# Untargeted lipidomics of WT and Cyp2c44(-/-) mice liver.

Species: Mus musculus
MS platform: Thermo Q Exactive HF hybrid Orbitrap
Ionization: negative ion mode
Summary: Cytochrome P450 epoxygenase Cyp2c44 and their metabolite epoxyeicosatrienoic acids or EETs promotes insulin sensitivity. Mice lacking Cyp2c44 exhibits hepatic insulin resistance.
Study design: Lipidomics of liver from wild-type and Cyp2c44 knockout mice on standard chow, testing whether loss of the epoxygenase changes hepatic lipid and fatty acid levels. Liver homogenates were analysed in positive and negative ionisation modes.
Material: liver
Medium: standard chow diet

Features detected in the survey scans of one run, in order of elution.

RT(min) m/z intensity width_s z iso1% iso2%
7.67 301.0936 2.3e5 7 - - -
7.67 331.1770 2.3e5 12 - - -
7.67 473.2831 2.2e5 12 - - -
7.67 269.1759 2.2e5 6 - - -
7.67 247.0823 2.2e5 5 - - -
7.67 637.5764 2.2e5 17 - - -
7.67 371.1713 2.2e5 4 - - -
7.67 639.5554 2.2e5 16 - - -
7.67 229.0718 2.1e5 8 - - -
7.67 507.4421 2.1e5 4 - - -
7.67 749.5947 2.1e5 6 - - -
7.67 387.1668 2.1e5 4 - - -
7.67 313.1301 2.1e5 10 - - -
7.67 721.5988 2.1e5 18 - - -
7.67 289.0933 2.1e5 5 - - -
7.67 271.0825 2.0e5 6 - - -
7.67 763.6099 2.0e5 10 - - -
7.67 693.4588 2.0e5 10 - - -
7.67 347.1717 2.0e5 7 - - -
7.67 461.2396 2.0e5 5 - - -
7.67 625.5399 1.9e5 5 - - -
7.67 709.4539 1.9e5 14 - - -
7.67 705.5676 1.8e5 7 - - -
7.67 403.1617 1.8e5 5 - - -
7.67 725.5004 1.8e5 18 - - -
7.67 401.1821 1.7e5 5 - - -
7.67 343.1767 1.7e5 5 - - -
7.67 202.9514 1.6e5 11 - - -
7.67 245.0667 1.6e5 4 - - -
7.67 779.6038 1.6e5 5 - - -
7.67 303.1457 1.6e5 13 - - -
7.67 624.5292 1.6e5 8 - - -
7.67 319.1406 1.6e5 14 - - -
7.67 691.5518 1.6e5 11 - - -
7.67 733.5993 1.6e5 13 - - -
7.69 481.4635 1.2e6 4 1 39 -
7.69 915.5240 1.1e6 4 1 57 -
7.69 929.5195 9.7e5 4 - - -
7.69 806.4995 8.5e5 4 - - -
7.69 663.4121 8.4e5 6 1 38 -
7.69 715.4278 7.5e5 8 - - -
7.69 637.5411 5.7e5 7 - - -
7.69 738.5096 4.7e5 6 - - -
7.69 714.4740 4.3e5 4 - - -
7.69 605.5513 4.0e5 5 - - -
7.69 707.5832 4.0e5 12 1 47 -
7.69 677.5721 3.8e5 6 1 53 -
7.69 607.5663 3.6e5 9 1 46 -
7.69 934.5419 3.6e5 5 - - -
7.69 345.1561 3.5e5 7 - - -
7.69 619.4221 3.4e5 8 - - -
7.69 375.1667 3.3e5 6 - - -
7.69 632.4560 3.2e5 6 - - -
7.69 735.6150 3.0e5 6 - - -
7.69 751.6092 2.9e5 6 - - -
7.69 765.6225 2.8e5 7 - - -
7.69 619.4570 2.8e5 6 - - -
7.69 681.4579 2.7e5 6 - - -
7.69 709.5984 2.5e5 19 - - -
7.69 802.5022 2.5e5 11 - - -
7.69 691.5884 2.5e5 21 - - -
7.69 677.4633 2.4e5 7 - - -
7.69 633.5460 2.2e5 13 - - -
7.69 591.5360 2.0e5 6 - - -
7.69 397.3327 1.9e5 5 - - -
7.69 749.6301 1.8e5 22 - - -
7.69 719.5836 1.5e5 7 - - -
7.69 561.4885 1.5e5 5 - - -
7.71 740.4876 1.0e6 5 1 35 -
7.71 896.5458 8.9e5 4 1 55 -
7.71 635.4520 6.5e5 21 - - -
7.71 764.4881 5.9e5 16 1 43 -
7.71 891.5822 5.3e5 3 - - -
7.71 911.5866 5.0e5 8 1 48 -
7.71 762.4717 4.2e5 4 - - -
7.71 950.6359 4.1e5 4 - - -
7.71 787.5136 3.9e5 5 - - -
7.71 614.4463 3.2e5 6 - - -
7.71 874.5174 2.9e5 11 - - -
7.71 677.4998 2.8e5 7 - - -
7.71 949.5301 2.3e5 6 - - -
7.71 515.4241 1.9e5 4 - - -
7.71 301.1663 1.1e5 13 - - -
7.72 653.3831 4.9e5 3 - - -
7.72 536.3727 4.5e5 4 - - -
7.72 657.4137 1.6e5 4 - - -
7.74 742.5040 1.0e6 10 - - -
7.74 887.5329 9.9e5 4 1 56 -
7.74 716.4254 7.8e5 6 - - -
7.74 664.4621 4.1e5 4 - - -
7.74 880.5128 2.8e5 3 - - -
7.76 923.5066 1.2e6 4 1 47 -
7.76 673.4095 8.7e5 4 - - -
7.76 639.4041 3.8e5 5 - - -
7.76 697.4173 3.2e5 11 - - -
7.76 623.5610 2.6e5 12 1 46 -
7.76 737.6307 1.7e5 14 - - -
7.76 339.2545 1.2e5 22 - - -
7.78 650.4298 1.1e6 6 - - -
7.78 474.3627 8.7e5 4 - - -
7.78 586.4512 8.0e5 6 - - -
7.78 788.4870 4.4e5 8 - - -
7.78 786.4932 2.9e5 4 - - -
7.78 817.5456 2.8e5 8 - - -
7.78 655.3982 2.6e5 4 - - -
7.78 671.3937 1.6e5 9 - - -
7.78 692.5914 1.2e5 28 - - -
7.78 646.4724 1.1e5 5 - - -
7.78 243.1602 1.0e5 33 - - -
7.78 299.2598 1.0e5 20 - - -
7.78 229.1446 9.7e4 32 - - -
7.78 779.6404 8.9e4 15 - - -
7.78 231.1238 7.7e4 21 - - -
7.80 776.4994 1.0e6 3 - - -
7.80 858.5522 8.4e5 5 1 46 -
7.80 566.5238 6.7e5 6 - - -
7.80 679.5879 4.6e5 12 1 44 -
7.80 925.5464 2.8e5 4 - - -
7.80 409.3115 2.2e5 7 - - -
7.80 359.2234 1.1e5 8 - - -
7.80 668.5536 1.0e5 10 - - -
7.80 282.2523 8.9e4 32 - - -
7.81 397.3691 1.2e6 14 1 27 -
7.81 301.2391 6.5e5 7 - - -
7.81 493.4631 6.2e5 6 1 34 -
7.81 774.5304 5.1e5 7 - - -
7.81 575.5047 4.5e5 4 - - -
7.81 884.5642 3.6e5 6 - - -
7.81 377.1974 3.4e5 4 - - -
7.81 730.5035 3.3e5 10 - - -
7.81 256.2364 2.0e5 8 - - -
7.81 495.4791 1.6e5 8 - - -
7.81 239.1290 1.0e5 31 - - -
7.81 328.2370 9.8e4 33 - - -
7.81 241.1447 8.6e4 32 - - -
7.83 817.5042 1.1e6 6 1 63 -
7.83 691.5157 8.6e5 4 - - -
7.83 311.2236 6.5e5 10 1 22 -
7.83 938.5924 5.7e5 4 1 53 -
7.83 607.5308 5.1e5 10 1 43 -
7.83 814.5029 4.8e5 5 1 53 -
7.83 637.4672 3.2e5 8 - - -
7.83 854.5551 2.1e5 7 1 45 -
7.85 563.5045 9.6e5 8 1 42 -
7.85 523.4736 7.4e5 8 1 38 -
7.85 643.4363 6.6e5 4 - - -
7.85 758.4766 5.9e5 7 1 43 -
7.85 638.4404 4.7e5 5 - - -
7.85 645.5098 4.3e5 6 - - -
7.85 636.4580 3.9e5 8 - - -
7.85 880.5729 1.9e5 18 - - -
7.85 493.3725 1.9e5 7 - - -
7.85 964.6489 1.7e5 5 - - -
7.87 758.5346 9.6e5 10 1 46 -
7.87 848.5931 5.9e5 9 - - -
7.87 610.4457 5.9e5 4 - - -
7.87 411.3849 4.9e5 8 1 29 -
7.87 896.5964 4.1e5 17 1 31 -
7.87 577.4516 3.4e5 7 - - -
7.87 887.5076 2.9e5 4 - - -
7.87 204.8806 2.7e5 4 - - -
7.87 655.4360 2.4e5 4 - - -
7.87 633.4081 2.0e5 4 - - -
7.87 856.5681 1.8e5 17 - - -
7.87 731.5074 1.7e5 8 - - -
7.87 809.5496 1.6e5 15 - - -
7.87 852.4803 1.4e5 6 - - -
7.87 300.9601 1.2e5 20 - - -
7.87 768.5211 1.1e5 8 - - -
7.87 325.2391 8.2e4 21 - - -
7.89 617.4208 8.2e5 4 - - -
7.89 581.5150 6.6e5 8 1 36 -
7.89 872.5965 4.9e5 10 1 34 -
7.89 860.5471 3.5e5 4 - - -
7.89 747.5427 3.3e5 4 - - -
7.89 844.5167 3.1e5 6 - - -
7.89 589.5205 2.4e5 5 - - -
7.89 698.4184 2.2e5 16 - - -
7.89 694.6074 1.6e5 18 - - -
7.89 653.5711 1.6e5 15 1 51 -
7.89 269.2123 1.2e5 34 - - -
7.89 665.4987 1.2e5 4 - - -
7.91 910.5832 9.8e5 8 1 55 -
7.91 756.5190 9.5e5 6 1 41 -
7.91 766.5036 3.9e5 7 1 37 -
7.91 860.5070 2.8e5 6 - - -
7.91 597.4385 1.9e5 6 - - -
7.91 695.4737 1.6e5 13 - - -
7.91 719.6195 1.6e5 41 - - -
7.91 693.4577 1.4e5 8 - - -
7.91 200.1195 1.1e5 27 - - -
7.91 705.6038 9.5e4 29 - - -
7.91 791.6408 8.1e4 8 - - -
7.92 845.5755 1.1e6 5 - - -
7.92 520.3777 6.4e5 5 - - -
7.92 621.5464 6.4e5 7 1 47 -
7.92 790.5026 5.7e5 6 - - -
7.92 679.4789 1.8e5 7 - - -
7.92 727.5156 1.2e5 10 1 46 -
7.92 437.4002 8.7e4 19 - - -
